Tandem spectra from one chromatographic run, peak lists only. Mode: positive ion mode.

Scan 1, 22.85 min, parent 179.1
MZ=106.9 ab=7, MZ=109.1 ab=12, MZ=118.9 ab=10, MZ=121.0 ab=29, MZ=122.9 ab=18,
MZ=133.0 ab=11, MZ=136.9 ab=100, MZ=137.8 ab=30, MZ=151.0 ab=18, MZ=160.9 ab=56

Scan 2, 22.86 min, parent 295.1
MZ=123.0 ab=11, MZ=149.0 ab=11, MZ=181.0 ab=7, MZ=195.0 ab=9, MZ=207.1 ab=19,
MZ=235.1 ab=12, MZ=237.0 ab=24, MZ=249.1 ab=22, MZ=259.2 ab=11, MZ=277.2 ab=100

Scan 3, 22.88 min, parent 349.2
MZ=177.0 ab=10, MZ=219.2 ab=11, MZ=277.0 ab=11, MZ=289.1 ab=41, MZ=291.2 ab=38,
MZ=303.2 ab=10, MZ=307.3 ab=10, MZ=313.2 ab=16, MZ=331.2 ab=100, MZ=349.2 ab=28

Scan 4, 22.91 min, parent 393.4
MZ=277.2 ab=12, MZ=291.2 ab=14, MZ=305.3 ab=16, MZ=331.3 ab=13, MZ=333.3 ab=39,
MZ=335.2 ab=43, MZ=347.1 ab=11, MZ=357.2 ab=11, MZ=375.4 ab=100, MZ=393.3 ab=25

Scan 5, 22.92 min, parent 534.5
MZ=233.2 ab=3, MZ=245.3 ab=3, MZ=262.2 ab=58, MZ=272.3 ab=6, MZ=280.3 ab=4,
MZ=504.4 ab=13, MZ=516.5 ab=100

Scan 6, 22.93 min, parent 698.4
MZ=262.2 ab=28, MZ=263.2 ab=23, MZ=505.5 ab=3, MZ=516.6 ab=23, MZ=517.5 ab=100,
MZ=518.5 ab=15, MZ=519.5 ab=16, MZ=534.4 ab=6, MZ=535.5 ab=21, MZ=536.5 ab=3

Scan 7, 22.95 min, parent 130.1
MZ=56.9 ab=10, MZ=73.8 ab=45, MZ=83.9 ab=1, MZ=88.8 ab=39, MZ=111.9 ab=6,
MZ=130.1 ab=100

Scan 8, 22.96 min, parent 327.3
MZ=215.1 ab=45, MZ=217.2 ab=26, MZ=228.2 ab=21, MZ=229.2 ab=24, MZ=233.1 ab=47,
MZ=235.2 ab=24, MZ=266.2 ab=35, MZ=282.3 ab=22, MZ=309.1 ab=75, MZ=327.1 ab=100

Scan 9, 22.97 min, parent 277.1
MZ=189.1 ab=8, MZ=203.1 ab=8, MZ=219.0 ab=16, MZ=221.1 ab=11, MZ=231.1 ab=8,
MZ=235.1 ab=100, MZ=236.1 ab=58, MZ=241.2 ab=12, MZ=253.8 ab=8, MZ=259.1 ab=46

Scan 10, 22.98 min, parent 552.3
MZ=349.4 ab=30, MZ=447.5 ab=31, MZ=453.4 ab=30, MZ=491.5 ab=78, MZ=492.5 ab=91,
MZ=493.7 ab=46, MZ=494.5 ab=36, MZ=505.1 ab=43, MZ=533.5 ab=93, MZ=534.5 ab=100

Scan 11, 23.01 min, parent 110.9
MZ=68.8 ab=19, MZ=82.9 ab=5, MZ=90.3 ab=100, MZ=92.9 ab=7, MZ=99.3 ab=16,
MZ=110.9 ab=11

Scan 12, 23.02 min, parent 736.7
MZ=449.3 ab=11, MZ=482.3 ab=100, MZ=483.5 ab=14, MZ=492.4 ab=12, MZ=510.4 ab=13,
MZ=556.6 ab=33, MZ=574.6 ab=24, MZ=718.5 ab=41, MZ=719.7 ab=10, MZ=736.7 ab=28

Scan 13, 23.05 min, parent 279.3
MZ=136.9 ab=16, MZ=151.0 ab=18, MZ=201.1 ab=17, MZ=219.1 ab=17, MZ=221.2 ab=32,
MZ=233.3 ab=21, MZ=237.5 ab=20, MZ=238.1 ab=35, MZ=243.1 ab=45, MZ=261.2 ab=100

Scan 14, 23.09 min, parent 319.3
MZ=191.1 ab=9, MZ=242.9 ab=11, MZ=255.0 ab=22, MZ=261.2 ab=46, MZ=273.2 ab=17,
MZ=277.3 ab=9, MZ=283.2 ab=22, MZ=291.2 ab=13, MZ=301.2 ab=100, MZ=309.9 ab=13

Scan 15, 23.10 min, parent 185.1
MZ=110.9 ab=11, MZ=121.0 ab=26, MZ=124.8 ab=11, MZ=139.0 ab=68, MZ=140.0 ab=12,
MZ=144.0 ab=10, MZ=149.1 ab=30, MZ=157.0 ab=46, MZ=166.9 ab=100, MZ=169.9 ab=20

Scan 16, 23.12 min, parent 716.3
MZ=534.7 ab=12, MZ=535.6 ab=22, MZ=613.6 ab=12, MZ=615.2 ab=4, MZ=644.7 ab=4,
MZ=656.4 ab=6, MZ=657.4 ab=4, MZ=679.5 ab=4, MZ=697.4 ab=100, MZ=698.7 ab=4

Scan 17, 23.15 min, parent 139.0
MZ=80.8 ab=6, MZ=82.9 ab=5, MZ=92.8 ab=7, MZ=95.0 ab=21, MZ=96.1 ab=9,
MZ=96.9 ab=43, MZ=97.9 ab=9, MZ=110.9 ab=22, MZ=120.9 ab=100, MZ=138.9 ab=11

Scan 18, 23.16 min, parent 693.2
MZ=354.4 ab=29, MZ=431.2 ab=33, MZ=536.5 ab=33, MZ=575.8 ab=41, MZ=579.6 ab=30,
MZ=605.6 ab=51, MZ=633.4 ab=90, MZ=634.7 ab=28, MZ=674.5 ab=100, MZ=675.5 ab=43

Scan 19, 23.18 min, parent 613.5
MZ=265.3 ab=19, MZ=360.4 ab=39, MZ=483.2 ab=22, MZ=521.6 ab=23, MZ=525.3 ab=21,
MZ=539.4 ab=22, MZ=553.4 ab=20, MZ=565.4 ab=19, MZ=595.5 ab=100, MZ=613.4 ab=94

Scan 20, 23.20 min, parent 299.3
MZ=99.0 ab=29, MZ=238.1 ab=43, MZ=241.2 ab=12, MZ=253.3 ab=22, MZ=254.3 ab=45,
MZ=255.3 ab=11, MZ=268.3 ab=100, MZ=271.0 ab=14, MZ=281.1 ab=70, MZ=282.3 ab=29

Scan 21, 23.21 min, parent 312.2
MZ=181.0 ab=7, MZ=198.0 ab=7, MZ=238.1 ab=9, MZ=250.4 ab=7, MZ=252.2 ab=27,
MZ=256.2 ab=25, MZ=270.3 ab=11, MZ=270.9 ab=7, MZ=294.1 ab=100, MZ=312.3 ab=14

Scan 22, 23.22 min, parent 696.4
MZ=245.2 ab=3, MZ=262.3 ab=46, MZ=272.3 ab=2, MZ=504.4 ab=3, MZ=516.5 ab=100,
MZ=518.5 ab=16, MZ=534.5 ab=19

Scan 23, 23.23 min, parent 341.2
MZ=123.0 ab=34, MZ=183.0 ab=18, MZ=209.1 ab=29, MZ=211.1 ab=23, MZ=253.0 ab=28,
MZ=280.2 ab=28, MZ=285.4 ab=20, MZ=295.1 ab=21, MZ=296.2 ab=22, MZ=323.2 ab=100

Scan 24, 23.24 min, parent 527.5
MZ=270.3 ab=68, MZ=271.3 ab=100, MZ=283.2 ab=17, MZ=300.2 ab=18, MZ=301.3 ab=14,
MZ=397.3 ab=25, MZ=439.2 ab=27, MZ=466.4 ab=12, MZ=467.3 ab=28, MZ=509.4 ab=70

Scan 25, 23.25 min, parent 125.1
MZ=68.9 ab=5, MZ=78.9 ab=5, MZ=80.9 ab=6, MZ=82.9 ab=13, MZ=96.9 ab=67,
MZ=106.9 ab=100, MZ=124.8 ab=20

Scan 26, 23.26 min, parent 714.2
MZ=337.0 ab=62, MZ=369.3 ab=52, MZ=423.1 ab=50, MZ=437.4 ab=75, MZ=451.1 ab=51,
MZ=496.3 ab=49, MZ=551.2 ab=48, MZ=669.9 ab=78, MZ=695.6 ab=63, MZ=696.6 ab=100

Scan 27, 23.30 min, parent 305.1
MZ=149.0 ab=14, MZ=212.3 ab=18, MZ=241.1 ab=30, MZ=243.2 ab=17, MZ=245.1 ab=24,
MZ=247.2 ab=25, MZ=259.2 ab=20, MZ=269.2 ab=23, MZ=287.2 ab=100, MZ=305.2 ab=24

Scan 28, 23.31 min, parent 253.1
MZ=122.9 ab=16, MZ=137.0 ab=13, MZ=175.1 ab=10, MZ=178.9 ab=15, MZ=193.1 ab=18,
MZ=195.0 ab=15, MZ=211.2 ab=11, MZ=217.0 ab=57, MZ=225.1 ab=19, MZ=235.2 ab=100

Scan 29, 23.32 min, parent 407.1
MZ=277.2 ab=10, MZ=305.2 ab=19, MZ=319.3 ab=25, MZ=345.2 ab=12, MZ=346.3 ab=10,
MZ=347.3 ab=43, MZ=349.2 ab=62, MZ=361.2 ab=19, MZ=371.2 ab=17, MZ=389.2 ab=100

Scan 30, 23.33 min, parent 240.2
MZ=80.9 ab=24, MZ=82.9 ab=17, MZ=84.9 ab=12, MZ=94.9 ab=86, MZ=109.0 ab=100,
MZ=123.0 ab=17, MZ=165.0 ab=14, MZ=183.1 ab=95, MZ=222.0 ab=15, MZ=240.3 ab=72

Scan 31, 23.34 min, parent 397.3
MZ=135.1 ab=14, MZ=161.0 ab=13, MZ=175.0 ab=12, MZ=189.1 ab=21, MZ=228.2 ab=13,
MZ=243.3 ab=16, MZ=267.1 ab=16, MZ=287.3 ab=16, MZ=339.2 ab=13, MZ=379.3 ab=100

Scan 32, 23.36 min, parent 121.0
MZ=78.8 ab=17, MZ=92.9 ab=100, MZ=104.9 ab=24, MZ=120.9 ab=46

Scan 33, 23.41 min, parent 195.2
MZ=108.9 ab=3, MZ=110.9 ab=3, MZ=120.9 ab=5, MZ=135.0 ab=10, MZ=137.0 ab=11,
MZ=138.9 ab=100, MZ=149.0 ab=9, MZ=152.8 ab=13, MZ=167.0 ab=11, MZ=177.0 ab=32

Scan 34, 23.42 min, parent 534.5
MZ=233.2 ab=3, MZ=245.2 ab=6, MZ=262.3 ab=60, MZ=272.3 ab=6, MZ=280.3 ab=3,
MZ=504.6 ab=11, MZ=516.6 ab=100

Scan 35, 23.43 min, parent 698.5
MZ=245.3 ab=2, MZ=262.2 ab=29, MZ=263.2 ab=22, MZ=505.4 ab=4, MZ=516.7 ab=27,
MZ=517.5 ab=100, MZ=518.5 ab=11, MZ=519.5 ab=16, MZ=534.6 ab=5, MZ=535.5 ab=18

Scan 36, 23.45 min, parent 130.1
MZ=56.9 ab=5, MZ=73.9 ab=46, MZ=89.0 ab=26, MZ=111.9 ab=2, MZ=129.9 ab=100

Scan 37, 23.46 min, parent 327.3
MZ=99.0 ab=20, MZ=123.0 ab=29, MZ=133.1 ab=32, MZ=197.0 ab=23, MZ=217.2 ab=25,
MZ=235.2 ab=21, MZ=266.2 ab=52, MZ=282.3 ab=59, MZ=299.3 ab=45, MZ=309.1 ab=100

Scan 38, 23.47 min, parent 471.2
MZ=172.0 ab=100, MZ=195.1 ab=17, MZ=267.3 ab=20, MZ=268.0 ab=35, MZ=281.0 ab=16,
MZ=283.2 ab=15, MZ=341.3 ab=16, MZ=411.3 ab=26, MZ=413.1 ab=18, MZ=453.2 ab=46

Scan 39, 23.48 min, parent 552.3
MZ=296.3 ab=17, MZ=298.4 ab=19, MZ=311.3 ab=11, MZ=312.9 ab=10, MZ=328.4 ab=10,
MZ=490.5 ab=11, MZ=492.5 ab=31, MZ=506.4 ab=27, MZ=534.6 ab=100, MZ=535.5 ab=10

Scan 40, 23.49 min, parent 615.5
MZ=417.5 ab=14, MZ=435.3 ab=14, MZ=459.8 ab=16, MZ=485.3 ab=13, MZ=489.4 ab=16,
MZ=523.5 ab=13, MZ=541.4 ab=17, MZ=555.5 ab=15, MZ=557.6 ab=19, MZ=597.5 ab=100

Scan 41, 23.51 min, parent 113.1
MZ=57.0 ab=3, MZ=66.9 ab=11, MZ=70.7 ab=11, MZ=82.9 ab=6, MZ=84.9 ab=63,
MZ=92.0 ab=100, MZ=92.9 ab=22, MZ=94.9 ab=52, MZ=101.2 ab=7, MZ=112.8 ab=11

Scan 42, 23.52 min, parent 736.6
MZ=320.3 ab=4, MZ=449.4 ab=7, MZ=482.4 ab=100, MZ=483.3 ab=4, MZ=492.4 ab=8,
MZ=510.3 ab=8, MZ=556.7 ab=22, MZ=574.5 ab=28, MZ=718.6 ab=21, MZ=736.7 ab=33

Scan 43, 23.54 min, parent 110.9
MZ=68.8 ab=14, MZ=83.0 ab=6, MZ=90.3 ab=100, MZ=92.9 ab=5, MZ=99.3 ab=18,
MZ=110.9 ab=9

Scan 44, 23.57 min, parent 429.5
MZ=175.1 ab=7, MZ=213.0 ab=8, MZ=229.2 ab=6, MZ=239.2 ab=9, MZ=295.3 ab=7,
MZ=313.4 ab=6, MZ=340.9 ab=15, MZ=383.3 ab=7, MZ=393.4 ab=54, MZ=411.4 ab=100

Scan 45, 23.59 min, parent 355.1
MZ=109.0 ab=9, MZ=245.3 ab=19, MZ=253.3 ab=9, MZ=263.3 ab=20, MZ=267.1 ab=100,
MZ=281.1 ab=25, MZ=285.1 ab=9, MZ=309.3 ab=23, MZ=314.1 ab=12, MZ=337.2 ab=44

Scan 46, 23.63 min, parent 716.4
MZ=339.2 ab=12, MZ=349.5 ab=6, MZ=400.0 ab=6, MZ=475.4 ab=8, MZ=535.6 ab=20,
MZ=657.8 ab=8, MZ=672.1 ab=16, MZ=680.7 ab=7, MZ=697.5 ab=100, MZ=698.5 ab=7

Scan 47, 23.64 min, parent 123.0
MZ=56.8 ab=6, MZ=66.9 ab=8, MZ=80.8 ab=40, MZ=81.8 ab=4, MZ=94.9 ab=29,
MZ=123.0 ab=100

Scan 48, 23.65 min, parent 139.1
MZ=80.9 ab=6, MZ=82.9 ab=5, MZ=92.8 ab=7, MZ=94.8 ab=24, MZ=96.9 ab=42,
MZ=97.9 ab=17, MZ=98.8 ab=3, MZ=110.9 ab=23, MZ=120.9 ab=100, MZ=139.0 ab=16

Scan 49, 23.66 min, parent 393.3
MZ=251.2 ab=15, MZ=293.2 ab=14, MZ=305.1 ab=37, MZ=333.3 ab=48, MZ=335.1 ab=39,
MZ=347.2 ab=17, MZ=357.4 ab=18, MZ=365.2 ab=13, MZ=375.3 ab=100, MZ=393.3 ab=24

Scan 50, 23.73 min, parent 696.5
MZ=245.3 ab=3, MZ=262.2 ab=46, MZ=272.2 ab=2, MZ=504.5 ab=4, MZ=516.5 ab=100,
MZ=518.5 ab=18, MZ=534.5 ab=20

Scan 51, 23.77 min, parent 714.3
MZ=337.2 ab=39, MZ=383.4 ab=66, MZ=423.2 ab=40, MZ=499.4 ab=32, MZ=514.3 ab=32,
MZ=552.2 ab=49, MZ=627.5 ab=38, MZ=651.6 ab=43, MZ=695.8 ab=100, MZ=696.5 ab=56

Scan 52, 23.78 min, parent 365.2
MZ=123.0 ab=9, MZ=243.1 ab=19, MZ=277.2 ab=15, MZ=304.2 ab=15, MZ=305.3 ab=21,
MZ=307.1 ab=34, MZ=319.1 ab=11, MZ=321.1 ab=9, MZ=329.3 ab=17, MZ=347.3 ab=100

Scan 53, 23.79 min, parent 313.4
MZ=180.9 ab=24, MZ=195.2 ab=15, MZ=252.0 ab=35, MZ=253.2 ab=11, MZ=255.2 ab=36,
MZ=268.3 ab=100, MZ=269.2 ab=14, MZ=282.3 ab=26, MZ=295.1 ab=42, MZ=313.2 ab=13

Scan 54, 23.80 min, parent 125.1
MZ=56.9 ab=4, MZ=66.7 ab=3, MZ=68.9 ab=6, MZ=80.9 ab=3, MZ=82.9 ab=24,
MZ=97.0 ab=70, MZ=106.9 ab=100, MZ=124.9 ab=19

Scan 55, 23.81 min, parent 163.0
MZ=80.9 ab=9, MZ=88.8 ab=14, MZ=92.8 ab=5, MZ=100.9 ab=6, MZ=104.9 ab=100,
MZ=106.9 ab=70, MZ=121.0 ab=55, MZ=134.9 ab=36, MZ=145.0 ab=61, MZ=163.0 ab=14

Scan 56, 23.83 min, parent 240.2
MZ=80.9 ab=18, MZ=83.0 ab=12, MZ=95.0 ab=66, MZ=108.9 ab=84, MZ=122.9 ab=18,
MZ=165.0 ab=13, MZ=183.1 ab=100, MZ=212.1 ab=9, MZ=222.2 ab=14, MZ=240.2 ab=67

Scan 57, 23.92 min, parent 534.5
MZ=233.2 ab=3, MZ=245.2 ab=5, MZ=262.2 ab=66, MZ=272.2 ab=6, MZ=280.3 ab=3,
MZ=504.5 ab=13, MZ=516.6 ab=100

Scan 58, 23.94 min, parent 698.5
MZ=262.2 ab=27, MZ=263.2 ab=23, MZ=516.5 ab=21, MZ=517.5 ab=100, MZ=518.5 ab=20,
MZ=519.5 ab=16, MZ=520.6 ab=3, MZ=534.6 ab=6, MZ=535.5 ab=18, MZ=536.5 ab=3

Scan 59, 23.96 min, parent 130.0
MZ=56.9 ab=6, MZ=71.9 ab=2, MZ=73.9 ab=39, MZ=88.9 ab=21, MZ=112.0 ab=2,
MZ=130.1 ab=100

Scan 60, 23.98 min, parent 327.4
MZ=123.0 ab=20, MZ=133.0 ab=23, MZ=253.2 ab=48, MZ=266.3 ab=28, MZ=267.2 ab=20,
MZ=268.1 ab=20, MZ=282.3 ab=84, MZ=291.2 ab=21, MZ=299.2 ab=88, MZ=309.2 ab=100

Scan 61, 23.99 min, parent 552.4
MZ=280.1 ab=12, MZ=296.1 ab=15, MZ=298.2 ab=36, MZ=308.8 ab=10, MZ=380.1 ab=11,
MZ=432.2 ab=14, MZ=492.5 ab=16, MZ=494.0 ab=13, MZ=498.5 ab=11, MZ=534.4 ab=100

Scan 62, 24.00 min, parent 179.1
MZ=94.9 ab=8, MZ=108.9 ab=12, MZ=121.0 ab=14, MZ=123.0 ab=8, MZ=133.0 ab=9,
MZ=135.0 ab=6, MZ=136.9 ab=100, MZ=137.9 ab=16, MZ=151.0 ab=17, MZ=161.0 ab=54

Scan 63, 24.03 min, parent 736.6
MZ=320.2 ab=5, MZ=482.3 ab=100, MZ=492.2 ab=10, MZ=510.4 ab=7, MZ=556.5 ab=26,
MZ=557.5 ab=9, MZ=574.6 ab=17, MZ=718.6 ab=35, MZ=719.5 ab=6, MZ=736.6 ab=31

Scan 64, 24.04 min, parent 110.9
MZ=68.8 ab=11, MZ=82.9 ab=7, MZ=90.2 ab=100, MZ=93.0 ab=4, MZ=99.3 ab=11,
MZ=110.9 ab=8

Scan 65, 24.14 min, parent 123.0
MZ=57.0 ab=4, MZ=67.0 ab=12, MZ=80.8 ab=62, MZ=81.9 ab=19, MZ=94.9 ab=48,
MZ=104.7 ab=1, MZ=122.9 ab=100

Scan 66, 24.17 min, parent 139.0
MZ=80.9 ab=12, MZ=82.9 ab=7, MZ=93.0 ab=9, MZ=94.9 ab=25, MZ=95.9 ab=4,
MZ=96.9 ab=52, MZ=97.8 ab=34, MZ=110.9 ab=26, MZ=121.0 ab=100, MZ=138.9 ab=30

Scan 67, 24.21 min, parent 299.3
MZ=98.9 ab=28, MZ=238.1 ab=34, MZ=242.1 ab=14, MZ=253.2 ab=13, MZ=254.2 ab=70,
MZ=256.1 ab=12, MZ=268.2 ab=100, MZ=271.2 ab=16, MZ=281.1 ab=53, MZ=282.2 ab=20

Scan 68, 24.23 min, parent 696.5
MZ=245.3 ab=3, MZ=262.2 ab=47, MZ=272.2 ab=2, MZ=280.4 ab=2, MZ=504.5 ab=4,
MZ=516.5 ab=100, MZ=518.5 ab=17, MZ=534.5 ab=19

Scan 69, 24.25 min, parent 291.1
MZ=151.1 ab=18, MZ=188.8 ab=14, MZ=207.0 ab=18, MZ=231.0 ab=34, MZ=233.1 ab=27,
MZ=245.1 ab=25, MZ=249.2 ab=28, MZ=255.3 ab=24, MZ=272.5 ab=23, MZ=273.2 ab=100

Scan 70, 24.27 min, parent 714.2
MZ=419.6 ab=53, MZ=425.0 ab=57, MZ=513.6 ab=100, MZ=523.2 ab=62, MZ=525.3 ab=45,
MZ=538.8 ab=55, MZ=593.5 ab=53, MZ=653.2 ab=71, MZ=654.4 ab=48, MZ=695.4 ab=81

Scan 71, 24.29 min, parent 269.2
MZ=108.9 ab=54, MZ=123.0 ab=51, MZ=127.0 ab=28, MZ=137.0 ab=39, MZ=149.1 ab=14,
MZ=163.1 ab=18, MZ=177.1 ab=13, MZ=191.1 ab=32, MZ=233.2 ab=100, MZ=251.2 ab=44

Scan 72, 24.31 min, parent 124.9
MZ=57.1 ab=2, MZ=68.9 ab=10, MZ=80.9 ab=6, MZ=82.9 ab=16, MZ=96.8 ab=58,
MZ=97.8 ab=3, MZ=106.9 ab=100, MZ=124.9 ab=20

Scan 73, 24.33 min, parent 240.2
MZ=80.9 ab=20, MZ=82.9 ab=14, MZ=84.8 ab=9, MZ=95.0 ab=62, MZ=108.9 ab=100,
MZ=122.9 ab=21, MZ=165.1 ab=9, MZ=183.0 ab=77, MZ=222.1 ab=10, MZ=240.2 ab=61

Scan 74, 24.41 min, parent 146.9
MZ=105.2 ab=15, MZ=105.9 ab=100, MZ=119.0 ab=18, MZ=129.0 ab=4, MZ=146.8 ab=5

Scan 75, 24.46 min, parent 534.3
MZ=233.2 ab=6, MZ=245.3 ab=7, MZ=262.2 ab=65, MZ=272.2 ab=8, MZ=280.1 ab=4,
MZ=504.5 ab=18, MZ=516.5 ab=100

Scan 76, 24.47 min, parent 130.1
MZ=57.0 ab=6, MZ=71.9 ab=1, MZ=73.9 ab=37, MZ=88.2 ab=2, MZ=88.9 ab=24,
MZ=112.0 ab=2, MZ=130.0 ab=100

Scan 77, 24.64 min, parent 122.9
MZ=56.8 ab=5, MZ=66.8 ab=6, MZ=67.9 ab=1, MZ=78.9 ab=2, MZ=80.8 ab=37,
MZ=81.8 ab=40, MZ=94.9 ab=32, MZ=104.9 ab=3, MZ=107.9 ab=1, MZ=122.8 ab=100

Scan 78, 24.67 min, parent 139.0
MZ=80.9 ab=8, MZ=82.9 ab=6, MZ=92.9 ab=8, MZ=94.9 ab=15, MZ=96.9 ab=56,
MZ=97.9 ab=70, MZ=111.0 ab=17, MZ=121.0 ab=100, MZ=122.3 ab=4, MZ=139.0 ab=43

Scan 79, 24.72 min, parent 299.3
MZ=99.1 ab=56, MZ=199.1 ab=28, MZ=211.1 ab=23, MZ=238.2 ab=66, MZ=253.1 ab=35,
MZ=254.2 ab=62, MZ=268.3 ab=49, MZ=281.0 ab=100, MZ=282.3 ab=24, MZ=283.2 ab=30

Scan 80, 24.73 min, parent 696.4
MZ=245.3 ab=3, MZ=262.2 ab=47, MZ=280.3 ab=3, MZ=504.5 ab=3, MZ=516.6 ab=100,
MZ=518.6 ab=20, MZ=534.6 ab=24

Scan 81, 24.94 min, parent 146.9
MZ=105.0 ab=8, MZ=105.8 ab=100, MZ=118.8 ab=31, MZ=129.0 ab=3, MZ=146.9 ab=12

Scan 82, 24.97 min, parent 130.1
MZ=56.9 ab=7, MZ=71.9 ab=1, MZ=74.0 ab=33, MZ=89.0 ab=34, MZ=130.1 ab=100

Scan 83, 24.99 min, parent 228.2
MZ=74.0 ab=12, MZ=88.0 ab=85, MZ=97.0 ab=12, MZ=102.0 ab=100, MZ=115.9 ab=38,
MZ=130.0 ab=17, MZ=144.0 ab=17, MZ=158.1 ab=17, MZ=209.9 ab=13, MZ=228.2 ab=38

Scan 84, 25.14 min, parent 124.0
MZ=81.1 ab=2, MZ=82.2 ab=10, MZ=82.9 ab=63, MZ=95.8 ab=6, MZ=105.9 ab=5,
MZ=123.9 ab=100

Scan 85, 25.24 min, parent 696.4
MZ=245.1 ab=2, MZ=262.3 ab=67, MZ=272.3 ab=3, MZ=280.4 ab=3, MZ=504.4 ab=5,
MZ=516.5 ab=100, MZ=518.6 ab=21, MZ=534.5 ab=30

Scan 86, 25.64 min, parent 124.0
MZ=82.1 ab=10, MZ=82.9 ab=87, MZ=96.4 ab=3, MZ=97.1 ab=6, MZ=124.0 ab=100

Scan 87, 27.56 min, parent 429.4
MZ=163.0 ab=20, MZ=165.0 ab=100, MZ=175.0 ab=12, MZ=177.0 ab=8, MZ=191.1 ab=12,
MZ=205.0 ab=25, MZ=219.1 ab=12, MZ=341.0 ab=13, MZ=401.4 ab=28, MZ=411.5 ab=18

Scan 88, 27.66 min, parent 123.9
MZ=57.0 ab=3, MZ=66.8 ab=3, MZ=80.9 ab=19, MZ=81.8 ab=17, MZ=82.8 ab=100,
MZ=95.0 ab=8, MZ=95.9 ab=7, MZ=96.9 ab=7, MZ=106.9 ab=7, MZ=124.0 ab=98

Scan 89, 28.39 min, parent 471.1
MZ=172.0 ab=100, MZ=190.1 ab=9, MZ=266.0 ab=7, MZ=268.0 ab=81, MZ=285.6 ab=4,
MZ=317.5 ab=7, MZ=319.3 ab=11, MZ=395.2 ab=7

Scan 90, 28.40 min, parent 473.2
MZ=172.0 ab=100, MZ=174.1 ab=11, MZ=190.1 ab=7, MZ=192.0 ab=12, MZ=268.0 ab=16,
MZ=270.0 ab=75, MZ=287.9 ab=9, MZ=319.2 ab=5, MZ=321.5 ab=7, MZ=397.2 ab=5

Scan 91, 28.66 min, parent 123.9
MZ=81.0 ab=3, MZ=82.8 ab=86, MZ=95.0 ab=2, MZ=95.7 ab=4, MZ=96.8 ab=10,
MZ=106.9 ab=4, MZ=108.9 ab=2, MZ=124.0 ab=100

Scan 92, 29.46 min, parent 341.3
MZ=108.9 ab=34, MZ=110.9 ab=15, MZ=123.0 ab=23, MZ=137.0 ab=16, MZ=151.1 ab=7,
MZ=167.0 ab=6, MZ=193.1 ab=7, MZ=195.4 ab=8, MZ=267.2 ab=16, MZ=285.3 ab=100

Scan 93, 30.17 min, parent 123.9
MZ=80.8 ab=3, MZ=81.9 ab=14, MZ=82.8 ab=100, MZ=96.0 ab=4, MZ=96.9 ab=2,
MZ=124.0 ab=99

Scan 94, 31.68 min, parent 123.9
MZ=80.9 ab=9, MZ=82.3 ab=20, MZ=83.0 ab=90, MZ=93.8 ab=2, MZ=95.0 ab=2,
MZ=95.9 ab=14, MZ=96.8 ab=11, MZ=107.0 ab=2, MZ=123.9 ab=100

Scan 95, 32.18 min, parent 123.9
MZ=54.7 ab=2, MZ=81.0 ab=3, MZ=81.9 ab=11, MZ=82.9 ab=100, MZ=96.9 ab=4,
MZ=105.8 ab=2, MZ=124.0 ab=92

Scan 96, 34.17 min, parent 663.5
MZ=495.3 ab=11, MZ=551.4 ab=61, MZ=607.3 ab=100, MZ=648.6 ab=6

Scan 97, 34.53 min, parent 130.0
MZ=56.9 ab=5, MZ=73.9 ab=35, MZ=88.9 ab=29, MZ=112.0 ab=1, MZ=130.1 ab=100

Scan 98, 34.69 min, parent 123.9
MZ=66.8 ab=3, MZ=80.9 ab=4, MZ=81.9 ab=25, MZ=82.9 ab=94, MZ=96.7 ab=3,
MZ=106.0 ab=3, MZ=106.8 ab=5, MZ=109.0 ab=4, MZ=124.0 ab=100

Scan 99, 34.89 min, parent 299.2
MZ=100.1 ab=24, MZ=118.9 ab=42, MZ=121.0 ab=22, MZ=183.1 ab=32, MZ=221.1 ab=23,
MZ=238.0 ab=100, MZ=243.1 ab=51, MZ=244.0 ab=24, MZ=249.2 ab=40, MZ=281.2 ab=90

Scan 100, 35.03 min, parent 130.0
MZ=56.9 ab=7, MZ=73.9 ab=35, MZ=88.9 ab=19, MZ=111.8 ab=1, MZ=130.0 ab=100

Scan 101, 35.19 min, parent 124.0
MZ=57.9 ab=2, MZ=80.8 ab=4, MZ=82.0 ab=11, MZ=82.8 ab=100, MZ=95.0 ab=2,
MZ=96.9 ab=7, MZ=124.0 ab=85

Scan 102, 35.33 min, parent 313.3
MZ=123.0 ab=8, MZ=161.1 ab=7, MZ=181.0 ab=28, MZ=183.0 ab=11, MZ=195.2 ab=11,
MZ=196.9 ab=18, MZ=250.2 ab=7, MZ=252.2 ab=100, MZ=255.3 ab=10, MZ=295.1 ab=14

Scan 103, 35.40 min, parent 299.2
MZ=108.9 ab=5, MZ=116.9 ab=19, MZ=181.1 ab=7, MZ=183.1 ab=8, MZ=209.1 ab=10,
MZ=237.5 ab=5, MZ=238.1 ab=57, MZ=254.2 ab=100, MZ=263.2 ab=5, MZ=281.0 ab=22

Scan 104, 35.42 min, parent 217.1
MZ=90.8 ab=4, MZ=100.0 ab=4, MZ=149.1 ab=4, MZ=154.9 ab=5, MZ=161.2 ab=15,
MZ=173.0 ab=11, MZ=175.0 ab=34, MZ=189.1 ab=6, MZ=199.0 ab=9, MZ=217.1 ab=100

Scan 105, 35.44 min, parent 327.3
MZ=122.8 ab=6, MZ=193.0 ab=8, MZ=197.0 ab=12, MZ=211.1 ab=28, MZ=253.0 ab=11,
MZ=266.1 ab=48, MZ=267.2 ab=8, MZ=269.1 ab=26, MZ=282.2 ab=100, MZ=309.2 ab=22

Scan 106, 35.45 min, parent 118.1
MZ=85.9 ab=32, MZ=87.9 ab=2, MZ=99.9 ab=58, MZ=101.0 ab=100, MZ=118.0 ab=56

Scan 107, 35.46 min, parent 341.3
MZ=181.0 ab=12, MZ=183.0 ab=12, MZ=197.1 ab=22, MZ=209.0 ab=33, MZ=225.1 ab=20,
MZ=253.1 ab=18, MZ=280.2 ab=100, MZ=283.2 ab=23, MZ=296.2 ab=20, MZ=323.2 ab=19

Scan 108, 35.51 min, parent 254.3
MZ=95.0 ab=57, MZ=111.9 ab=25, MZ=142.0 ab=28, MZ=151.0 ab=44, MZ=161.0 ab=81,
MZ=179.1 ab=48, MZ=196.2 ab=51, MZ=197.0 ab=100, MZ=236.2 ab=37, MZ=254.2 ab=22

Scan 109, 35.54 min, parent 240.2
MZ=80.9 ab=19, MZ=82.8 ab=17, MZ=84.9 ab=8, MZ=94.9 ab=75, MZ=96.9 ab=7,
MZ=108.9 ab=100, MZ=123.0 ab=16, MZ=165.0 ab=10, MZ=183.0 ab=84, MZ=240.2 ab=83

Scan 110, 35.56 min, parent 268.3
MZ=80.9 ab=36, MZ=94.8 ab=66, MZ=96.8 ab=21, MZ=108.9 ab=49, MZ=111.0 ab=19,
MZ=122.9 ab=42, MZ=136.9 ab=25, MZ=211.2 ab=58, MZ=250.2 ab=100, MZ=268.2 ab=91

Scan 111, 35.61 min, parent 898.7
MZ=365.1 ab=37, MZ=611.4 ab=9, MZ=644.4 ab=91, MZ=645.4 ab=9, MZ=654.5 ab=7,
MZ=672.4 ab=15, MZ=736.6 ab=100, MZ=737.6 ab=13, MZ=880.5 ab=11, MZ=898.6 ab=60

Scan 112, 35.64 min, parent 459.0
MZ=311.0 ab=43, MZ=327.2 ab=53, MZ=385.2 ab=46, MZ=397.3 ab=49, MZ=398.3 ab=100,
MZ=399.3 ab=39, MZ=440.5 ab=57, MZ=441.2 ab=92, MZ=449.5 ab=46, MZ=450.2 ab=100

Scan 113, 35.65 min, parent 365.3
MZ=185.0 ab=5, MZ=203.1 ab=7, MZ=277.3 ab=5, MZ=291.1 ab=4, MZ=303.3 ab=5,
MZ=304.2 ab=100, MZ=305.2 ab=6, MZ=306.4 ab=4, MZ=307.2 ab=13, MZ=347.2 ab=32

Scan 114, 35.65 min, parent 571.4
MZ=295.2 ab=53, MZ=325.2 ab=69, MZ=439.2 ab=62, MZ=441.3 ab=64, MZ=483.4 ab=80,
MZ=511.4 ab=85, MZ=513.3 ab=75, MZ=552.7 ab=76, MZ=553.5 ab=100, MZ=571.4 ab=55

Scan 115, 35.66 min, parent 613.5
MZ=383.4 ab=5, MZ=441.3 ab=6, MZ=481.4 ab=6, MZ=521.6 ab=7, MZ=525.4 ab=5,
MZ=539.4 ab=7, MZ=553.4 ab=6, MZ=555.4 ab=8, MZ=595.5 ab=24, MZ=613.5 ab=100

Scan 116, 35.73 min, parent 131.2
MZ=66.9 ab=15, MZ=84.7 ab=25, MZ=86.8 ab=34, MZ=89.8 ab=14, MZ=103.7 ab=14,
MZ=110.8 ab=51, MZ=112.8 ab=100, MZ=113.8 ab=20, MZ=119.9 ab=63, MZ=131.0 ab=99

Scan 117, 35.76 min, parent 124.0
MZ=80.9 ab=3, MZ=81.9 ab=7, MZ=82.9 ab=15, MZ=95.0 ab=3, MZ=96.0 ab=19,
MZ=100.5 ab=6, MZ=103.1 ab=13, MZ=105.8 ab=100, MZ=109.0 ab=4, MZ=124.0 ab=59

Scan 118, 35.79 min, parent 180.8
MZ=120.7 ab=14, MZ=122.9 ab=23, MZ=135.0 ab=16, MZ=137.0 ab=12, MZ=137.8 ab=30,
MZ=138.9 ab=90, MZ=139.8 ab=100, MZ=159.8 ab=6, MZ=162.0 ab=6, MZ=163.1 ab=42

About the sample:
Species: Echinacea purpurea
Mass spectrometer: LTQ XL
Preparation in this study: Plant material and supplements extracted; some extracts fractionated by water-methanol steps; analysed by LC-MS/MS on an LTQ XL.
Sample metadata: material: root extract
Dataset: Analysis of botanicals and botanical supplements by LC-MS/MS-based molecular networking: approaches for annotating plant metabolites and authentication
